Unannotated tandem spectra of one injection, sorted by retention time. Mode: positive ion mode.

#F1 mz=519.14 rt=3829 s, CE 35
281.18;974|421.32;131|455.98;90|459.91;86|472.83;280|482.86;174|500.85;999|501.97;155|503.04;362|519.37;91

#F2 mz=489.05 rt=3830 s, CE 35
401.08;999|418.06;20|418.94;18|443.03;35|444.74;20|450.81;23|452.96;36|470.74;229|471.88;32|488.79;17

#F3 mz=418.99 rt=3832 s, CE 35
329.14;99|330.07;218|331.09;77|372.75;56|374.69;35|383.02;46|401.01;999|402.07;59|402.97;190|418.68;76

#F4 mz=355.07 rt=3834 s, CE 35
267.05;999|269.12;22|284.97;163|336.95;34|339.12;41

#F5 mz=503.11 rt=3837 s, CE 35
221.23;82|264.98;37|281.03;999|298.70;67|341.02;114|415.11;270|466.90;21|484.84;111|485.76;35|502.74;42

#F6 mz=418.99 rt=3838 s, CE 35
328.00;43|329.10;92|329.99;215|330.92;73|339.03;27|382.69;55|401.02;999|401.99;48|403.07;208|418.87;74

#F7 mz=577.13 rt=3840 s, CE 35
221.15;618|267.11;268|281.17;581|355.21;990|415.10;459|489.13;544|540.67;215|551.25;234|558.75;999|559.35;319

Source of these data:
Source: Homo sapiens
MS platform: Thermo LTQ XL
Method: gel loaded with 2ug_Protein
Fraction: gel slice L
Material: sweat
Treatment: exercise on treadmill
Sample: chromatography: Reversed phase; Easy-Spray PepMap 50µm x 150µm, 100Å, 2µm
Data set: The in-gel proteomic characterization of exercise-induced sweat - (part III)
